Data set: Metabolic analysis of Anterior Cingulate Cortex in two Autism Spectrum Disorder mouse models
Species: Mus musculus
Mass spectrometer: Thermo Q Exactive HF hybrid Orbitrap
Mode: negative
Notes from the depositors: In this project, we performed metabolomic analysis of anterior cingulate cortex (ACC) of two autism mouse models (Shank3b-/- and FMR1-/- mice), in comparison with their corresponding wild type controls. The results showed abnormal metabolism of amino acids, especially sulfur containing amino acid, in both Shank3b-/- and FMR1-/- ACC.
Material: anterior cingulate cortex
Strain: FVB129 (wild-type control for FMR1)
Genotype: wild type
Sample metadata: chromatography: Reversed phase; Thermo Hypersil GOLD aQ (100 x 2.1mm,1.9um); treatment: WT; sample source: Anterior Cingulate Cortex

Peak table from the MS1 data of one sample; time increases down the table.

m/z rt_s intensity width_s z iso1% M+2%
115.944 612 2.6e5 2 - - -
235.905 613 9.4e4 5 - - -
255.228 614 1.4e5 6 - - -
115.924 614 2.4e5 2 - - -
116.932 614 1.6e5 3 - - -
235.040 615 1.7e5 5 - - -
115.916 615 1.3e5 9 - - -
115.917 615 9.3e4 2 - - -
236.037 616 1.1e5 2 - - -
115.943 616 2.7e5 6 - - -
116.952 616 1.7e5 6 - - -
236.040 616 1.4e5 8 - - -
116.907 618 1.4e5 4 - - -
115.925 618 1.6e5 13 - - -
163.077 619 1.2e5 7 - - -
236.037 620 1.0e5 3 - - -
115.897 620 2.3e5 5 - - -
116.931 620 1.5e5 3 - - -
116.906 621 1.6e5 1 - - -
115.916 621 1.2e5 7 - - -
221.119 621 9.4e4 4 - - -
236.040 621 1.2e5 2 - - -
115.899 624 2.6e5 3 - - -
265.112 625 1.3e5 4 - - -
236.043 625 1.0e5 5 - - -
339.230 626 1.6e5 4 - - -
115.916 626 1.2e5 9 - - -
115.917 626 1.2e5 5 - - -
235.909 626 1.2e5 7 - - -
115.944 626 2.6e5 3 - - -
116.952 626 1.6e5 3 - - -
115.898 627 2.2e5 3 - - -
236.037 627 1.1e5 6 - - -
115.943 628 2.4e5 5 - - -
115.899 629 2.6e5 6 - - -
274.049 629 9.4e4 4 - - -
223.029 629 1.6e5 5 - - -
162.954 630 1.1e5 8 - - -
160.957 630 1.4e5 8 - - -
369.229 630 2.6e5 4 1 25 -
116.951 631 1.6e5 7 - - -
115.944 631 2.5e5 2 - - -
236.040 631 1.2e5 2 - - -
236.037 632 1.0e5 1 - - -
115.900 633 2.3e5 4 - - -
115.916 633 1.3e5 9 - - -
235.906 634 9.6e4 2 - - -
115.943 635 2.5e5 3 1 14 -
116.907 635 1.1e5 1 - - -
116.906 636 1.5e5 3 - - -
115.923 636 2.6e5 3 - - -
116.932 636 1.6e5 3 - - -
160.939 637 2.1e5 3 - - -
236.038 638 1.1e5 5 - - -
116.933 638 1.2e5 7 - - -
235.906 638 9.9e4 3 - - -
115.944 639 2.6e5 3 - - -
236.043 639 9.5e4 4 - - -
315.182 640 9.6e4 5 - - -
152.036 641 9.3e4 5 - - -
201.150 641 2.2e5 4 1 16 -
243.161 641 7.4e5 5 1 13 -
116.905 641 1.5e5 3 - - -
115.898 642 2.6e5 3 - - -
533.226 643 9.6e4 4 - - -
115.917 643 1.2e5 13 - - -
115.943 644 2.6e5 3 - - -
116.951 644 1.6e5 3 - - -
173.119 644 3.1e5 4 1 10 -
116.906 645 1.6e5 2 - - -
115.899 645 2.5e5 5 - - -
116.952 646 1.6e5 5 - - -
115.916 647 1.3e5 5 - - -
295.123 647 1.1e5 4 - - -
236.041 647 1.1e5 3 - - -
141.093 648 1.7e5 10 - - -
115.898 649 2.6e5 2 - - -
255.070 649 2.2e5 3 - - -
116.907 649 1.5e5 5 - - -
225.150 650 1.3e5 4 - - -
115.916 651 1.3e5 7 - - -
342.102 651 1.0e5 3 - - -
223.029 652 2.5e5 5 - - -
211.135 652 1.2e5 5 - - -
115.899 652 2.4e5 1 - - -
115.944 653 2.6e5 2 - - -
213.150 653 2.1e5 10 - - -
185.119 653 2.0e5 5 - - -
259.109 653 1.4e5 4 - - -
236.038 653 1.1e5 13 - - -
293.097 653 1.0e5 4 - - -
115.924 654 2.6e5 1 - - -
116.932 654 1.5e5 4 - - -
255.161 654 1.4e5 5 - - -
115.917 654 1.2e5 6 - - -
220.102 655 1.1e5 3 - - -
236.042 655 1.0e5 3 - - -
116.952 656 1.7e5 6 - - -
115.945 658 2.0e5 2 - - -
391.271 659 1.8e5 4 1 24 -
236.097 659 1.6e5 4 - - -
177.093 659 4.6e5 4 1 12 -
369.229 660 6.8e5 4 1 23 -
193.087 661 1.3e5 5 - - -
325.203 662 1.1e5 6 - - -
115.898 662 3.0e5 7 1 11 -
116.906 662 1.8e5 17 - - -
235.908 662 1.0e5 25 - - -
115.916 663 1.6e5 14 - - -
116.952 663 1.8e5 12 - - -
115.900 663 2.6e5 3 - - -
187.134 665 1.4e5 4 - - -
236.079 665 1.8e5 4 - - -
188.112 666 1.1e5 4 - - -
232.935 666 1.3e5 134 - - -
116.933 667 1.2e5 5 - - -
222.078 668 2.3e5 5 - - -
619.262 668 9.6e4 4 - - -
393.197 669 9.4e4 8 - - -
367.213 670 1.3e5 15 - - -
115.917 670 1.4e5 16 - - -
324.219 670 9.5e4 5 - - -
116.933 671 1.3e5 8 - - -
115.899 671 2.7e5 4 - - -
173.119 672 1.7e5 9 - - -
315.175 672 1.6e5 3 - - -
353.234 673 1.0e5 4 - - -
299.027 673 1.2e5 4 - - -
115.916 673 1.5e5 15 - - -
212.076 674 6.6e5 5 1 11 -
115.917 674 1.6e5 6 - - -
279.128 676 1.1e5 7 - - -
369.229 676 2.0e5 5 1 29 -
383.256 676 3.7e5 5 1 25 -
115.898 676 3.0e5 2 - - -
116.906 676 1.8e5 2 - - -
214.875 676 1.0e5 257 - - -
323.235 676 3.8e5 4 - - -
116.953 677 1.4e5 2 - - -
213.150 677 1.6e5 11 - - -
341.144 677 1.0e5 6 - - -
115.898 678 2.8e5 10 - - -
116.906 678 1.7e5 14 - - -
160.898 678 1.0e5 32 - - -
115.944 678 2.8e5 4 - - -
391.181 678 9.6e4 7 - - -
115.943 680 3.0e5 6 - - -
315.197 681 1.3e5 4 - - -
351.218 681 4.6e5 4 1 22 -
333.208 681 1.5e5 4 - - -
207.140 682 1.7e5 5 - - -
283.192 682 1.5e5 11 - - -
115.917 682 1.4e5 6 - - -
257.176 683 3.1e5 6 1 20 -
1069.865 683 1.2e5 5 - - -
215.166 683 3.5e5 4 1 15 -
115.917 683 1.4e5 4 - - -
160.972 683 9.5e4 8 - - -
329.234 684 4.0e5 5 1 21 -
115.945 684 2.6e5 2 - - -
209.119 684 1.3e5 6 - - -
1069.530 685 1.3e5 6 - - -
1070.199 685 1.1e5 4 - - -
115.943 688 2.8e5 2 - - -
236.041 688 9.2e4 4 - - -
160.939 688 2.4e5 3 - - -
115.898 688 3.0e5 2 - - -
256.192 688 1.6e5 3 - - -
705.300 689 9.6e4 4 - - -
233.119 689 2.8e5 4 - - -
116.953 689 1.6e5 4 - - -
351.219 690 8.8e5 4 1 21 -
315.197 690 5.8e5 4 1 25 -
333.208 690 5.2e5 4 1 23 -
115.944 690 3.1e5 12 - - -
386.256 690 1.6e5 13 - - -
271.207 690 9.8e4 3 - - -
189.129 690 1.4e5 3 - - -
115.899 691 3.1e5 4 - - -
388.272 691 2.1e5 12 - - -
193.091 691 9.9e4 3 - - -
269.177 692 1.4e5 6 - - -
258.036 692 1.2e5 3 - - -
241.088 692 1.1e5 3 - - -
160.939 692 2.2e5 2 - - -
227.166 692 2.1e5 6 - - -
115.916 692 1.9e5 10 - - -
236.041 693 9.9e4 4 - - -
269.086 694 2.8e5 4 1 19 -
115.898 694 3.0e5 7 - - -
116.933 697 1.3e5 20 - - -
115.917 698 1.5e5 6 - - -
160.972 698 1.0e5 8 - - -
187.134 698 4.5e5 4 1 13 -
116.951 698 1.8e5 5 - - -
241.164 698 1.2e5 12 - - -
268.192 698 1.2e5 5 - - -
116.907 699 1.6e5 5 - - -
1402.969 699 1.4e5 4 - - -
251.166 700 3.0e5 4 1 18 -
